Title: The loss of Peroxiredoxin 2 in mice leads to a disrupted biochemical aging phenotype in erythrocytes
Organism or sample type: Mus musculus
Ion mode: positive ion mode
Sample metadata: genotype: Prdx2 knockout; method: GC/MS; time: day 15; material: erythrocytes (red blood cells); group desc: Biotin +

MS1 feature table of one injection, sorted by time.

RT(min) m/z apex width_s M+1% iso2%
3.02 142.4 2.5e5 2 - -
3.03 226.7 8.3e4 2 - -
3.03 249.3 7.3e4 2 - -
3.04 256.1 2.1e5 1 - -
3.04 203.5 8.4e4 2 - -
3.05 143.2 2.3e5 1 - -
3.05 128.3 1.8e5 1 - -
3.05 209.1 1.6e5 3 - -
3.05 202.3 1.4e5 2 - -
3.05 215.2 1.3e5 1 - -
3.05 201.2 1.0e5 2 - -
3.05 171.4 9.8e4 1 - -
3.05 141.4 6.3e4 2 - -
3.05 204.5 1.4e5 2 - -
3.05 168.3 6.2e4 2 - -
3.05 282.3 5.9e4 2 - -
3.07 175.4 7.7e4 3 - -
3.07 51.6 6.9e4 2 - -
3.08 95.7 5.8e4 2 - -
3.08 81.1 1.3e5 4 - -
3.10 282.1 1.0e5 2 - -
3.10 62.4 1.1e5 3 - -
3.10 141.2 7.2e4 2 - -
3.11 206.3 2.0e5 3 - -
3.11 159.2 1.9e5 2 - -
3.11 158.6 1.1e5 1 - -
3.11 158.1 1.0e5 2 - -
3.11 141.9 9.1e4 2 - -
3.11 83.3 8.0e4 4 - -
3.11 91.2 7.0e4 2 - -
3.11 256.3 6.1e4 1 - -
3.11 120.1 2.2e5 6 - -
3.11 142.4 2.0e5 2 - -
3.11 126.3 6.8e4 1 - -
3.12 101.8 1.0e5 2 - -
3.12 98.0 1.0e5 2 - -
3.12 96.0 9.1e4 3 - -
3.12 134.5 8.4e4 1 - -
3.13 283.1 7.1e4 10 32 -
3.13 185.7 1.3e5 2 - -
3.13 150.1 2.1e5 1 - -
3.13 154.0 8.3e4 1 - -
3.13 87.9 5.8e4 1 - -
3.15 206.5 9.7e4 2 - -
3.15 176.3 7.4e4 3 - -
3.16 206.2 1.0e5 3 - -
3.16 62.0 6.5e4 2 - -
3.17 133.1 2.6e5 1 - -
3.17 151.0 2.4e5 1 - -
3.17 51.2 1.6e5 2 - -
3.17 92.0 1.1e5 2 - -
3.17 66.6 9.6e4 2 - -
3.17 107.0 6.7e4 1 - -
3.17 159.1 6.5e4 2 - -
3.17 122.0 5.8e4 1 - -
3.17 176.1 5.8e4 4 - -
3.17 52.1 2.4e5 1 - -
3.17 139.0 2.1e5 1 13 -
3.17 115.0 2.1e5 1 - -
3.17 65.2 1.9e5 1 - -
3.17 102.1 1.6e5 1 - -
3.17 150.1 1.6e5 1 - -
3.17 95.0 1.5e5 1 - -
3.17 132.1 1.4e5 2 - -
3.17 85.1 1.2e5 2 - -
3.17 179.9 1.1e5 1 - -
3.17 53.0 1.1e5 1 - -
3.17 144.6 9.6e4 2 - -
3.17 62.6 8.0e4 2 - -
3.17 136.1 7.9e4 2 - -
3.17 94.1 7.9e4 1 - -
3.17 122.9 7.8e4 1 - -
3.17 105.0 7.7e4 1 - -
3.17 125.0 7.2e4 1 - -
3.17 104.0 6.6e4 1 - -
3.17 143.8 6.5e4 2 - -
3.17 113.1 6.1e4 1 - -
3.18 96.3 7.5e4 1 - -
3.19 186.2 1.0e5 2 - -
3.19 89.1 6.4e4 1 - -
3.20 116.3 2.1e5 2 - -
3.20 115.6 1.8e5 1 - -
3.20 194.2 1.6e5 4 - -
3.21 186.8 1.8e5 2 - -
3.23 283.2 8.0e4 2 24 -
3.23 132.8 7.7e4 2 - -
3.24 103.5 7.9e4 2 - -
3.24 241.8 6.1e4 3 - -
3.25 206.4 2.1e5 2 - -
3.25 265.2 6.2e4 2 - -
3.25 61.1 5.9e4 1 - -
3.25 146.6 2.3e5 1 - -
3.26 119.7 1.1e5 2 - -
3.26 131.9 7.5e4 6 - -
3.26 120.4 6.2e4 1 - -
3.27 150.2 1.0e5 2 - -
3.27 206.0 1.0e5 2 - -
3.27 186.7 5.9e4 3 - -
3.27 66.0 8.1e4 2 - -
3.27 151.1 7.4e4 2 - -
3.27 267.2 6.5e4 2 - -
3.27 84.8 5.9e4 3 - -
3.28 117.1 2.1e5 1 - -
3.28 158.2 1.0e5 2 - -
3.28 83.2 7.3e4 2 - -
3.28 119.0 7.2e4 7 - -
3.28 157.9 6.7e4 1 - -
3.29 128.1 1.0e5 1 - -
3.29 115.1 9.4e4 2 - -
3.29 57.1 1.6e5 2 - -
3.29 145.1 1.3e5 1 - -
3.29 116.1 1.3e5 3 - -
3.29 146.0 9.4e4 3 - -
3.29 114.1 8.2e4 1 - -
3.29 64.3 6.1e4 2 - -
3.30 88.0 1.1e5 1 - -
3.30 170.3 8.2e4 3 - -
3.30 209.1 1.2e5 2 - -
3.30 66.1 7.2e4 2 - -
3.30 204.1 2.1e5 1 - -
3.30 85.1 8.4e4 2 - -
3.31 130.9 1.0e5 2 - -
3.31 63.1 8.9e4 1 - -
3.31 68.2 7.2e4 3 - -
3.31 61.0 6.5e4 3 - -
3.31 145.5 9.6e4 1 - -
3.33 281.1 2.5e5 19 - -
3.33 78.9 8.1e4 2 - -
3.34 206.3 1.6e5 4 - -
3.34 209.1 1.5e5 3 21 -
3.34 98.9 1.0e5 2 - -
3.34 104.0 7.9e4 1 - -
3.35 99.2 1.7e5 2 - -
3.36 113.1 1.1e5 1 - -
3.37 86.9 2.4e5 1 - -
3.37 133.1 2.4e5 1 - -
3.37 52.1 2.4e5 1 - -
3.37 132.1 1.6e5 1 - -
3.37 113.3 1.4e5 2 - -
3.37 115.0 1.3e5 1 - -
3.37 64.9 9.8e4 1 - -
3.37 190.9 1.5e5 2 - -
3.37 130.1 9.1e4 1 - -
3.37 267.1 7.9e4 1 - -
3.37 51.1 7.5e4 2 - -
3.37 121.1 6.0e4 1 - -
3.39 189.0 1.2e5 1 - -
3.40 257.2 6.9e4 1 - -
3.40 114.2 2.2e5 1 - -
3.40 85.1 1.9e5 3 - -
3.40 99.1 1.9e5 2 - -
3.40 53.0 1.6e5 1 - -
3.40 67.1 1.5e5 2 - -
3.40 66.0 1.2e5 2 - -
3.40 156.3 1.1e5 2 - -
3.40 88.2 1.1e5 2 - -
3.40 98.1 9.4e4 1 - -
3.40 113.0 9.1e4 1 - -
3.40 154.9 9.0e4 1 - -
3.40 62.0 8.7e4 1 - -
3.40 237.0 8.5e4 1 - -
3.40 63.0 7.4e4 2 - -
3.41 140.8 1.3e5 1 - -
3.41 128.2 9.3e4 2 - -
3.41 140.1 6.5e4 1 - -
3.41 89.0 6.0e4 1 - -
3.41 141.4 1.9e5 2 - -
3.42 267.1 8.8e4 2 - -
3.42 187.5 1.2e5 1 - -
3.42 119.0 6.8e4 1 - -
3.43 280.6 8.6e4 3 - -
3.43 205.2 6.1e4 2 - -
3.43 187.0 6.1e4 2 - -
3.44 149.0 1.1e5 2 - -
3.44 128.1 1.0e5 2 - -
3.44 172.0 6.6e4 1 - -
3.44 194.3 6.2e4 2 - -
3.46 282.1 1.2e5 3 - -
3.47 193.3 9.5e4 2 - -
3.49 170.1 1.8e5 1 - -
3.49 97.5 1.2e5 2 - -
3.49 178.1 1.1e5 1 - -
3.49 65.2 8.5e4 1 - -
3.49 169.2 7.3e4 1 - -
3.49 170.9 2.0e5 2 - -
3.49 103.1 1.7e5 1 - -
3.49 96.9 1.1e5 1 - -
3.49 51.1 8.7e4 2 - -
3.49 186.4 6.8e4 1 - -
3.49 83.2 6.8e4 2 - -
3.49 159.1 6.3e4 1 - -
3.49 93.1 7.5e4 1 - -
3.49 128.0 6.8e4 1 - -
3.49 104.1 6.4e4 2 - -
3.50 237.1 1.3e5 1 - -
3.50 96.1 1.2e5 1 - -
3.50 95.2 5.9e4 1 - -
3.50 206.4 1.7e5 1 - -
3.51 52.1 9.8e4 2 - -
3.51 111.1 1.3e5 2 - -
3.52 63.1 5.8e4 1 - -
3.53 178.2 1.6e5 1 22 -
3.53 161.7 1.1e5 2 - -
3.53 135.2 6.1e4 1 - -
3.53 242.1 5.9e4 3 - -
3.54 168.8 8.8e4 1 - -
3.54 280.3 6.8e4 3 - -
3.54 50.6 6.1e4 2 - -
3.54 169.9 2.3e5 2 - -
3.54 63.8 1.2e5 2 - -
3.54 267.2 6.5e4 1 - -
3.55 67.1 1.5e5 1 - -
3.55 127.3 1.3e5 2 - -
3.55 154.6 1.3e5 2 - -
3.55 139.3 1.2e5 1 - -
3.55 174.0 1.2e5 2 - -
3.55 126.5 8.0e4 2 - -
3.55 53.1 1.8e5 1 - -
3.55 83.1 1.7e5 2 - -
3.55 88.1 1.6e5 1 - -
3.55 127.0 1.6e5 2 - -
3.55 125.8 1.4e5 2 - -
3.55 96.1 1.3e5 1 - -
3.55 82.0 1.2e5 1 - -
3.55 117.1 1.2e5 1 - -
3.55 78.8 7.2e4 1 - -
3.55 138.6 5.9e4 1 - -
3.56 96.8 1.8e5 1 - -
3.56 66.1 8.1e4 5 - -
3.56 81.1 6.1e4 2 - -
3.57 91.2 7.2e4 1 - -
3.57 221.3 5.9e4 1 - -
3.57 63.2 6.1e4 1 - -
3.58 209.1 1.8e5 1 - -
3.58 143.8 7.7e4 1 - -
3.58 206.1 5.9e4 2 - -
3.59 149.1 1.0e5 3 - -
3.60 205.2 6.3e4 2 - -
3.62 119.2 7.9e4 3 - -
3.62 150.0 6.5e4 1 - -
3.62 282.1 9.7e4 3 - -
3.62 283.1 7.1e4 2 - -
3.62 67.0 6.6e4 2 - -
3.62 265.1 5.7e4 2 - -
3.62 105.1 2.3e5 1 - -
3.62 79.1 8.3e4 1 - -
3.63 78.0 9.5e4 6 - -
3.64 130.5 1.5e5 2 - -
3.64 68.7 1.0e5 4 - -
3.64 50.3 7.0e4 1 - -
3.64 145.2 1.3e5 3 - -
3.64 146.2 1.6e5 3 - -
3.64 132.8 1.3e5 1 - -
3.65 54.1 1.2e5 2 - -
3.65 84.0 1.1e5 3 - -
3.65 170.0 9.3e4 9 - -
3.65 143.0 8.7e4 2 - -
3.65 56.1 2.5e5 2 - -
3.65 79.1 6.1e4 1 - -
3.66 85.4 2.5e5 1 - -
3.66 60.1 1.1e5 2 - -
3.66 52.2 8.6e4 2 - -
3.67 102.1 1.7e5 1 - -
3.67 172.3 8.9e4 1 - -
3.67 114.1 6.8e4 2 - -
3.67 156.1 5.8e4 2 - -
3.67 100.1 2.4e5 2 - -
3.67 128.7 1.7e5 1 - -
3.67 173.2 1.5e5 1 - -
3.67 157.2 1.2e5 2 - -
3.67 101.2 1.1e5 1 - -
3.67 99.1 8.0e4 1 - -
3.67 66.2 8.4e4 5 - -
3.67 127.9 6.2e4 1 - -
3.68 266.8 7.3e4 1 - -
3.69 278.3 1.9e5 2 - -
3.69 118.2 9.7e4 2 - -
3.69 177.1 2.4e5 2 - -
3.69 119.0 2.2e5 1 - -
3.69 203.0 1.7e5 2 - -
3.69 285.1 1.6e5 1 - -
3.69 134.0 1.5e5 2 - -
3.69 234.9 1.5e5 1 - -
3.69 96.1 1.4e5 3 - -
3.69 179.0 1.4e5 1 - -
3.69 163.0 1.4e5 1 - -
3.69 105.2 1.3e5 2 - -
3.69 102.9 1.3e5 1 - -
3.69 165.1 1.2e5 1 - -
3.69 268.2 1.2e5 1 - -
3.69 277.3 1.1e5 2 - -
3.69 276.8 9.8e4 1 - -
3.69 178.1 8.6e4 2 - -
3.69 135.0 7.5e4 2 - -
3.69 242.3 7.3e4 1 29 -
3.69 111.1 7.0e4 1 - -
3.69 166.1 6.5e4 2 - -
3.69 161.1 6.0e4 1 - -
3.69 117.9 5.7e4 2 - -
3.69 103.8 5.6e4 2 - -
3.69 120.1 2.3e5 2 - -
3.69 146.5 2.2e5 3 - -
3.69 252.1 1.5e5 1 - -
3.69 149.1 9.8e4 4 - -
3.69 203.4 8.2e4 2 - -
3.69 253.1 7.5e4 1 28 -
3.69 236.1 7.4e4 1 - -
3.70 176.7 6.5e4 3 - -
3.70 115.1 1.0e5 3 - -
3.71 176.1 1.4e5 2 - -
3.71 144.8 8.1e4 4 - -
3.71 201.7 5.7e4 2 - -
3.71 190.1 1.8e5 1 - -
3.71 117.0 1.7e5 2 - -
3.71 95.0 1.5e5 1 - -
3.71 218.5 1.4e5 1 - -
3.71 103.0 1.4e5 1 - -
3.71 87.2 9.0e4 2 - -
3.71 187.3 8.8e4 2 - -
3.71 83.1 7.4e4 1 - -
3.71 261.3 7.3e4 1 - -
3.71 135.2 6.9e4 1 - -
3.71 93.2 5.7e4 2 - -
3.72 132.1 1.5e5 2 - -
3.72 145.7 1.1e5 3 - -
3.73 119.8 9.5e4 3 - -
3.73 96.5 6.1e4 2 - -
3.74 190.1 6.3e4 1 - -
3.74 131.3 5.9e4 2 - -
3.74 55.8 6.3e4 2 - -
3.76 146.2 1.3e5 1 - -
3.78 120.1 1.9e5 5 - -
3.78 105.1 8.1e4 2 - -
3.79 57.0 6.3e4 2 - -
3.79 133.5 5.7e4 1 - -
3.79 206.5 1.0e5 2 - -
3.80 249.2 7.1e4 2 - -
3.81 283.3 7.0e4 2 - -
3.81 189.4 6.2e4 2 - -
3.82 71.1 6.9e4 1 - -
3.82 205.5 5.7e4 3 - -
3.82 158.1 6.9e4 1 18 12
3.83 116.0 1.2e5 2 - -
3.83 169.9 6.9e4 2 - -
3.83 93.1 6.8e4 3 - -
3.83 133.3 6.2e4 2 - -
3.84 117.1 6.6e4 2 - -
3.85 171.5 6.3e4 1 - -
3.86 194.1 9.9e4 1 - -
3.86 189.2 1.0e5 2 - -
3.87 125.0 6.7e4 2 - -
3.87 66.1 6.5e4 6 - -
3.87 85.3 1.7e5 2 - -
3.87 78.0 1.6e5 2 - -
3.87 55.2 1.3e5 2 - -
3.87 84.2 1.2e5 2 - -
3.87 87.2 1.2e5 2 - -
3.87 131.1 1.1e5 1 - -
3.87 198.3 1.0e5 1 12 -
3.87 114.2 9.0e4 1 - -
3.87 249.2 8.1e4 3 - -
3.87 54.1 7.3e4 2 - -
3.88 71.2 2.3e5 1 - -
3.88 126.2 2.2e5 1 - -
3.88 70.1 1.8e5 2 - -
3.88 169.2 1.5e5 2 - -
3.88 96.3 1.1e5 1 - -
3.88 84.7 6.9e4 2 - -
3.88 146.1 6.2e4 3 - -
3.88 206.1 9.3e4 1 - -
3.88 113.5 7.0e4 1 - -
3.88 190.2 6.8e4 4 - -
3.88 83.8 6.1e4 3 - -
3.89 145.7 6.8e4 5 - -
3.89 146.6 1.8e5 1 - -
3.89 283.1 7.6e4 2 - -
3.90 119.0 1.4e5 2 - -
3.91 103.1 6.6e4 2 - -
3.91 191.5 7.6e4 4 - -
3.92 87.2 6.1e4 1 - -
3.93 130.9 6.5e4 1 - -
3.93 248.0 6.1e4 1 - -
3.93 95.8 5.7e4 2 - -
3.94 156.6 8.0e4 1 - -
3.94 149.2 6.9e4 2 - -
3.95 157.2 2.0e5 1 - -
3.96 96.1 7.4e4 2 - -
3.96 148.4 5.8e4 2 - -
3.97 76.1 1.6e5 10 - -
3.99 55.2 5.7e4 5 - -
3.99 146.5 1.1e5 1 - -
3.99 209.1 1.0e5 3 - -
4.00 206.6 2.3e5 1 - -
4.00 284.2 5.7e4 1 - -
4.00 96.3 6.8e4 1 - -
4.00 83.7 6.7e4 2 - -
4.01 205.7 5.8e4 3 - -
4.03 206.4 1.2e5 2 - -
4.03 68.7 8.5e4 2 - -
4.03 84.1 9.2e4 2 - -
